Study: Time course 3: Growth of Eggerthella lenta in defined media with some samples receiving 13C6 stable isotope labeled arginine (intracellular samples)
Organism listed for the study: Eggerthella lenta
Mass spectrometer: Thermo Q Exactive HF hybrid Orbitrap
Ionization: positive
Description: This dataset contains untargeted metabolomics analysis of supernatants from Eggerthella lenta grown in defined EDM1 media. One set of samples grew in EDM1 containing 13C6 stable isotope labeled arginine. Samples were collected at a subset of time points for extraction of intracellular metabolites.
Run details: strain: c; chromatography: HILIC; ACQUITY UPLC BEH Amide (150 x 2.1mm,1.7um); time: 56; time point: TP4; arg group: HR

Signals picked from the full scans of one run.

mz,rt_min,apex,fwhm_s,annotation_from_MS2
75.0999,1.04,2.5e7,2,
210.1969,1.04,1.7e7,2,
145.1702,1.04,1.1e7,2,
116.1072,1.04,7.8e6,2,
114.0916,1.04,4.5e6,2,
186.1968,1.04,4.2e6,2,
182.1655,1.04,4.2e6,2,
100.1122,1.04,4.2e6,2,
199.9758,1.04,3.2e6,2,
74.0943,1.04,2.6e6,2,
73.0763,1.04,1.8e6,2,
88.0952,1.04,1.7e6,2,
88.0758,1.04,1.6e6,3,
70.0653,1.04,1.3e6,2,
159.1495,1.04,1.3e6,2,
258.8867,1.04,1.1e6,2,
129.1388,1.04,9.9e5,2,
158.1655,1.04,8.5e5,2,
97.0762,1.04,8.4e5,2,
144.1386,1.04,7.9e5,2,
129.1025,1.04,7.3e5,2,
526.4323,1.05,9.7e6,2,
512.4165,1.05,5.8e6,2,
540.4480,1.05,2.5e6,2,
140.9619,1.05,2.2e6,17,
482.4059,1.05,1.8e6,3,
468.3904,1.05,1.5e6,2,
117.1388,1.05,1.2e6,2,
95.9736,1.05,1.2e6,4,
100.9321,1.05,8.2e5,7,
112.9560,1.05,6.7e5,7,
290.1964,1.05,6.0e5,3,
460.2701,1.06,1.3e8,3,C26H38NO6+
141.9588,1.06,8.3e7,3,
144.9823,1.06,4.5e7,3,
97.9689,1.06,2.0e7,4,
287.8892,1.06,1.8e7,4,
570.4585,1.06,1.0e7,2,
415.2121,1.06,9.2e6,2,
488.3015,1.06,8.9e6,2,
159.9694,1.06,7.7e6,44,
103.9557,1.06,7.5e6,4,
113.9639,1.06,6.9e6,4,
139.9635,1.06,5.0e6,17,
105.9539,1.06,3.4e6,4,
584.4741,1.06,3.3e6,3,
121.9663,1.06,2.8e6,4,
285.8939,1.06,2.3e6,4,
119.0857,1.06,2.2e6,3,
163.1331,1.06,1.9e6,9,
433.8197,1.06,1.5e6,4,
72.9373,1.06,1.5e6,17,
115.0656,1.06,1.4e6,2,
123.0806,1.06,1.3e6,3,
140.9960,1.06,1.2e6,84,
318.7926,1.06,1.2e6,3,
123.9645,1.06,1.2e6,4,
359.8192,1.06,1.1e6,4,
150.0916,1.06,1.1e6,2,
392.7929,1.06,1.1e6,3,
286.8921,1.06,1.0e6,4,
145.9546,1.06,1.0e6,7,
115.0682,1.06,9.8e5,2,
131.9620,1.06,9.3e5,4,
98.9615,1.06,9.1e5,4,
264.8733,1.06,9.1e5,4,
473.2654,1.06,8.6e5,2,
91.0544,1.06,8.1e5,3,
364.7982,1.06,7.1e5,4,
598.4902,1.06,6.7e5,3,
538.7233,1.06,6.6e5,4,
432.2387,1.07,2.1e7,3,
614.4848,1.07,6.6e6,2,
556.4428,1.07,4.8e6,2,
228.1962,1.07,3.3e6,3,
628.5004,1.07,2.2e6,2,
273.2540,1.07,2.1e6,3,
199.1334,1.07,1.1e6,2,
279.0937,1.08,7.1e6,2,
336.2385,1.08,5.2e6,2,
600.4691,1.08,3.3e6,3,
404.2073,1.08,2.0e6,2,
308.2071,1.08,1.6e6,2,
672.5269,1.08,1.3e6,3,
387.1807,1.08,9.9e5,3,
352.1829,1.08,8.3e5,2,
658.5112,1.08,4.4e6,2,
644.4953,1.08,2.3e6,2,
716.5525,1.08,8.7e5,1,
214.1803,1.08,8.1e5,2,
294.1914,1.08,6.4e5,2,
219.1875,1.09,1.5e7,2,
702.5374,1.09,2.5e6,2,
214.0803,1.09,2.0e6,10,
292.2767,1.09,1.3e6,2,
688.5215,1.09,1.1e6,2,
746.5634,1.10,7.2e5,2,
256.3002,1.11,1.7e7,2,C17H38N+
341.2803,1.11,5.6e6,2,CUDA (internal standard); C19H36N2O3 [M+H]+
194.1179,1.11,4.5e6,2,
251.1856,1.11,4.0e6,2,
326.3785,1.11,2.1e6,2,
448.3382,1.11,1.7e6,2,
296.2435,1.11,1.6e6,2,
102.0915,1.11,1.5e6,2,
284.3316,1.11,1.3e6,2,
352.2333,1.11,1.2e6,2,
238.2017,1.11,1.1e6,2,
470.3510,1.11,1.0e6,2,
441.3300,1.11,9.9e5,2,
128.1072,1.11,9.6e5,3,C7H14NO+
332.3315,1.11,8.9e5,2,
304.3002,1.11,8.4e5,2,
463.3431,1.11,7.3e5,2,
193.1435,1.11,6.8e5,2,
307.2480,1.11,6.7e5,2,
372.3477,1.11,6.3e5,3,
141.9588,1.12,7.0e7,6,
118.0652,1.12,1.0e7,2,
235.1907,1.12,7.3e6,2,C12H27O4+
98.5121,1.12,6.4e6,2,
110.0202,1.12,2.1e6,2,
244.1911,1.12,1.6e6,2,
89.5068,1.12,1.2e6,2,
226.1805,1.12,9.9e5,2,
355.0414,1.12,8.5e5,8,
402.3582,1.12,8.1e5,2,
230.2478,1.12,8.0e5,2,
237.2326,1.12,7.1e5,2,
130.1592,1.12,5.9e5,3,
214.0898,1.13,3.3e8,11,
182.9854,1.13,5.6e7,31,
231.1165,1.13,2.0e7,12,
132.1021,1.13,3.4e6,85,C6H14NO2+
180.9901,1.13,3.3e6,33,
212.0745,1.13,2.2e6,6,
118.0864,1.13,1.7e6,44,
181.9886,1.13,1.3e6,31,
166.0865,1.13,1.2e6,3,Phenylalanine; C9H11NO2 [M+H]+
226.0839,1.13,1.1e6,2,
116.0708,1.13,1.0e6,78,
302.2693,1.13,9.5e5,2,
221.1748,1.13,8.9e5,2,
186.1492,1.13,8.2e5,7,
396.9031,1.13,7.6e5,5,
210.0589,1.13,7.2e5,4,
100.0758,1.16,3.1e6,9,
250.9729,1.17,7.4e5,3,
100.0758,1.19,3.2e6,4,
199.9756,1.19,1.5e6,7,
113.9639,1.20,5.7e6,25,
103.9557,1.20,3.5e6,9,
299.9130,1.20,7.1e5,5,
318.7924,1.21,9.3e5,7,
273.0324,1.23,1.1e6,2,
377.9364,1.23,6.3e5,2,
328.9158,1.24,6.9e6,11,
184.9858,1.24,5.8e6,76,
138.9956,1.24,5.7e6,23,
98.5122,1.24,3.7e6,4,
139.9881,1.24,2.2e6,43,
110.0202,1.24,1.9e6,4,
359.8191,1.24,1.2e6,6,
154.1228,1.24,9.2e5,3,
141.9834,1.24,8.3e5,43,
326.9205,1.24,8.0e5,12,
89.5069,1.24,6.1e5,5,
255.0430,1.24,3.1e6,4,
214.0166,1.24,1.8e6,4,
400.9736,1.24,6.3e5,3,
259.0168,1.25,2.8e6,2,
217.9902,1.25,2.1e6,2,
363.9205,1.25,8.4e5,2,
226.0166,1.26,1.3e6,2,
115.0950,1.27,8.5e6,3,
114.0866,1.27,1.0e6,5,
141.9588,1.28,4.8e7,6,
100.0758,1.30,2.9e6,4,
250.9729,1.33,2.5e6,5,
396.9032,1.33,1.0e6,5,
103.9557,1.34,2.4e6,9,
244.1911,1.34,2.4e6,2,C13H26NO3+
75.0999,1.34,1.7e6,9,
226.1805,1.34,1.5e6,2,
115.0948,1.35,1.2e7,6,
114.0915,1.36,1.9e8,10,C6H12NO+
227.1757,1.36,3.5e6,4,C12H23N2O2+
115.0949,1.37,1.2e7,3,
182.1179,1.37,4.4e6,5,
223.1444,1.37,3.1e6,6,
100.0758,1.37,2.6e6,9,
98.5122,1.39,1.6e6,8,
72.0809,1.39,1.6e6,19,
141.9588,1.46,4.2e7,4,
144.9824,1.46,2.0e7,3,
97.9689,1.46,9.9e6,3,
146.9806,1.46,8.7e6,3,
141.9588,1.48,4.1e7,2,
144.9824,1.48,1.9e7,2,
97.9689,1.48,9.1e6,4,
